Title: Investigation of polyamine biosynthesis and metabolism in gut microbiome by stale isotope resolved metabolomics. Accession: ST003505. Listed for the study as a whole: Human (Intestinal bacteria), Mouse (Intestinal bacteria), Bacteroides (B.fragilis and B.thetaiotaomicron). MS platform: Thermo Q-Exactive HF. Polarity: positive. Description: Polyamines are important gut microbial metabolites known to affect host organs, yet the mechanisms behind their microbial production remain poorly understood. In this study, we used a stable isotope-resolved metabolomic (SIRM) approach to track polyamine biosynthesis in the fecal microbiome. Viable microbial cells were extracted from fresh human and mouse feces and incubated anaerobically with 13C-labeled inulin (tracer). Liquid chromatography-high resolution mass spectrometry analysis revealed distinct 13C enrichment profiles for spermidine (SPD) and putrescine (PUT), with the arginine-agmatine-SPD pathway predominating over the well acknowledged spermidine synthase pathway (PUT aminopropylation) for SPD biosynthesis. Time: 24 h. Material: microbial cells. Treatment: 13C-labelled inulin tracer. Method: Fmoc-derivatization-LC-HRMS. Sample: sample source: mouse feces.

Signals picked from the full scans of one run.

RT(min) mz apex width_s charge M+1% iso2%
9.83 200.2006 7.8e5 12 1 15 -
9.84 114.0915 2.9e6 1 - - -
9.84 115.1118 9.8e5 68 - - -
9.84 88.1125 2.6e6 2 - - -
9.84 80.0500 1.6e6 2 - - -
9.84 124.0869 6.2e5 3 - - -
9.85 149.0594 6.1e5 7 - - -
9.86 91.0394 1.4e6 10 - - -
9.87 114.0915 3.0e6 10 - - -
9.87 136.0214 1.7e6 8 - - -
9.88 104.0497 2.0e6 4 - - -
9.88 121.1013 5.6e5 25 - - -
9.88 507.2274 7.6e5 7 - - -
9.90 100.0841 5.1e5 21 - - -
9.90 272.1276 1.0e6 3 1 21 -
9.92 102.1280 2.7e6 7 - - -
9.92 80.0500 1.5e6 5 - - -
9.92 139.1116 1.5e6 98 - - -
9.92 91.0394 1.4e6 4 - - -
9.94 116.0528 1.6e6 66 - - -
9.94 131.1560 1.4e6 6 - - -
9.96 101.0964 1.4e6 4 - - -
9.96 81.0704 1.9e6 10 - - -
9.97 89.0601 2.8e6 4 - - -
9.97 124.0869 6.8e5 11 - - -
9.98 130.1541 3.3e6 11 - - -
9.98 131.1560 1.6e6 3 - - -
9.98 136.0213 1.8e6 85 - - -
9.98 428.4456 1.0e6 11 1 33 -
9.99 130.1211 9.8e5 3 - - -
9.99 88.1125 2.9e6 2 - - -
10.01 79.0548 1.5e6 12 - - -
10.03 80.0500 1.7e6 11 - - -
10.03 114.0915 2.8e6 2 - - -
10.04 91.0394 1.3e6 4 - - -
10.06 102.0916 7.5e5 53 - - -
10.07 89.0601 3.0e6 28 - - -
10.07 102.1280 2.7e6 9 - - -
10.07 131.1566 1.3e6 2 - - -
10.08 114.0915 2.9e6 5 - - -
10.08 307.2262 9.3e5 6 1 25 -
10.08 131.1647 9.7e5 5 - - -
10.10 81.0704 1.9e6 3 - - -
10.11 102.1280 2.8e6 3 - - -
10.11 99.5125 7.4e5 10 - - -
10.13 80.0501 1.4e6 2 - - -
10.13 124.0869 8.4e5 7 - - -
10.14 130.1994 1.1e6 2 - - -
10.16 81.0704 1.7e6 5 - - -
10.17 80.0500 1.5e6 3 - - -
10.17 130.1186 1.2e6 3 - - -
10.19 114.0915 3.0e6 8 - - -
10.19 130.1204 8.7e5 3 - - -
10.19 130.1993 1.0e6 3 - - -
10.20 118.0652 1.0e6 13 - - -
10.21 131.1559 1.6e6 3 - - -
10.23 81.0704 1.7e6 3 - - -
10.24 130.1181 1.1e6 3 1 10 -
10.25 124.0869 7.6e5 10 - - -
10.26 130.1196 1.1e6 3 1 9 -
10.26 99.5125 7.2e5 5 - - -
10.27 130.1543 3.5e6 4 - - -
10.28 118.0652 8.9e5 16 - - -
10.28 114.0915 2.8e6 2 - - -
10.28 99.5125 9.6e5 28 - - -
10.29 81.0704 1.5e6 2 - - -
10.30 130.1989 1.1e6 4 1 11 -
10.31 114.0915 2.8e6 3 - - -
10.31 130.1183 1.1e6 2 - - -
10.32 102.1280 3.0e6 7 - - -
10.34 81.0704 1.6e6 2 - - -
10.34 205.1584 6.6e5 7 1 18 -
10.34 80.0500 1.7e6 15 - - -
10.35 101.0601 3.3e6 1 - - -
10.35 130.1191 1.2e6 3 - - -
10.35 323.2111 1.0e6 6 - - -
10.36 81.0704 1.6e6 2 - - -
10.36 101.0964 1.3e6 18 - - -
10.36 79.0548 1.2e6 20 - - -
10.36 91.0394 1.1e6 62 - - -
10.36 124.0869 7.6e5 5 - - -
10.37 130.1987 1.2e6 5 1 11 -
10.41 127.1119 5.2e5 2 - - -
10.42 204.1380 1.4e6 7 - - -
10.42 130.1188 1.2e6 3 - - -
10.42 81.0704 1.6e6 8 - - -
10.43 249.1843 5.0e5 9 1 23 -
10.43 102.1280 2.9e6 3 - - -
10.43 130.1203 1.1e6 2 - - -
10.44 295.2164 6.0e5 8 - - -
10.45 130.1988 1.2e6 4 - - -
10.46 102.1280 3.0e6 7 - - -
10.46 88.1126 2.7e6 3 - - -
10.46 311.2111 5.7e5 7 - - -
10.48 235.1688 7.4e5 8 1 20 -
10.54 81.0704 1.5e6 5 - - -
10.55 101.0964 1.0e6 3 - - -
10.55 127.1120 5.3e5 45 - - -
10.56 88.1125 3.2e6 8 - - -
10.56 131.1560 1.6e6 3 - - -
10.58 89.0601 2.5e6 13 - - -
10.60 80.0500 1.6e6 10 - - -
10.60 130.1984 1.1e6 4 - - -
10.61 102.1280 3.0e6 4 - - -
10.63 98.5123 6.4e5 31 - - -
10.64 131.1560 1.5e6 6 - - -
10.64 88.1125 3.0e6 4 - - -
10.64 81.0704 1.4e6 13 - - -
10.64 79.0548 1.0e6 26 - - -
10.64 104.0497 1.0e6 4 - - -
10.65 101.0600 3.4e6 11 1 7 -
10.65 591.2481 1.1e6 6 1 45 -
10.66 101.0964 1.0e6 33 1 6 -
10.69 102.0916 7.1e5 60 - - -
10.70 114.0915 2.5e6 2 - - -
10.70 118.0652 1.0e6 10 - - -
10.72 80.0500 1.6e6 6 - - -
10.74 102.1280 3.2e6 7 - - -
10.74 130.1990 1.2e6 3 - - -
10.75 130.1641 3.3e6 13 - - -
10.75 114.0915 2.4e6 3 - - -
10.78 277.1793 9.2e5 8 1 24 -
10.79 88.1125 3.0e6 10 - - -
10.79 207.1741 6.6e5 7 - - -
10.79 356.2788 6.4e5 7 - - -
10.80 312.2527 1.5e6 6 1 21 -
10.81 102.1280 3.2e6 2 - - -
10.82 121.0647 5.3e5 10 - - -
10.83 99.5125 7.6e5 27 - - -
10.83 101.0600 3.2e6 5 - - -
10.83 131.1560 1.8e6 9 - - -
10.84 114.0915 2.6e6 7 - - -
10.84 80.0500 1.7e6 24 - - -
10.86 197.1169 6.5e5 6 1 19 -
10.87 88.1125 3.1e6 6 - - -
10.87 101.0601 2.9e6 3 - - -
10.88 124.0869 7.9e5 34 - - -
10.88 130.1202 9.5e5 2 - - -
10.89 102.1280 3.1e6 5 - - -
10.90 130.1989 1.3e6 5 - - -
10.91 115.1119 6.2e5 35 - - -
10.92 114.0915 2.3e6 7 - - -
10.92 130.1190 1.3e6 3 - - -
10.93 101.0600 3.0e6 3 - - -
10.93 81.0704 1.2e6 7 - - -
10.94 79.0548 7.9e5 2 - - -
10.94 130.1684 6.3e5 4 - - -
10.95 88.1125 3.0e6 2 - - -
10.95 131.1561 1.6e6 3 - - -
10.97 465.2743 2.8e6 6 1 28 6
10.98 79.0548 7.6e5 8 - - -
10.98 131.1560 1.8e6 7 - - -
10.98 130.1991 1.2e6 5 1 10 -
10.99 101.0600 3.1e6 5 - - -
11.00 130.1185 1.2e6 2 - - -
11.02 130.1709 5.0e5 4 - - -
11.02 89.0601 1.9e6 38 - - -
11.03 259.1900 9.7e5 8 1 17 -
11.03 130.1991 1.3e6 2 - - -
11.05 114.0915 2.2e6 2 - - -
11.06 130.1193 1.2e6 4 - - -
11.06 81.0704 1.2e6 5 - - -
11.06 130.1977 9.4e5 2 - - -
11.06 177.1636 6.9e5 7 - - -
11.07 99.0807 3.5e6 11 - - -
11.09 124.0869 8.8e5 14 - - -
11.10 114.0915 2.2e6 4 - - -
11.10 130.1989 1.3e6 4 - - -
11.10 101.0600 2.8e6 5 1 8 -
11.11 79.0548 8.6e5 2 - - -
11.12 130.1186 1.4e6 2 - - -
11.12 102.1280 3.2e6 3 - - -
11.13 88.1125 3.3e6 8 - - -
11.14 130.1205 1.0e6 2 - - -
11.15 130.1987 1.3e6 4 - - -
11.15 131.1560 1.7e6 3 - - -
11.16 81.0704 1.0e6 10 - - -
11.17 273.1844 6.4e5 7 1 28 -
11.18 101.0600 2.7e6 12 - - -
11.18 130.1187 1.3e6 3 - - -
11.18 101.0964 8.5e5 29 - - -
11.18 149.0162 5.2e5 4 - - -
11.18 104.0497 7.7e5 3 - - -
11.20 303.1802 8.4e5 5 1 10 -
11.20 88.1125 3.3e6 13 - - -
11.20 131.1560 2.0e6 7 - - -
11.20 324.2163 5.0e5 9 - - -
11.21 80.0500 1.7e6 10 - - -
11.23 99.0807 3.4e6 20 - - -
11.23 121.0284 2.0e6 7 1 10 -
11.23 302.1438 1.4e6 9 - - -
11.23 104.0497 8.8e5 2 - - -
11.23 317.1143 6.2e5 9 - - -
11.26 130.1203 1.1e6 1 - - -
11.26 130.1989 1.3e6 3 1 10 -
11.28 114.0915 1.9e6 8 - - -
11.28 130.1185 1.2e6 2 - - -
11.30 130.1195 1.3e6 4 - - -
11.30 80.0500 1.6e6 12 - - -
11.31 131.1560 1.8e6 4 - - -
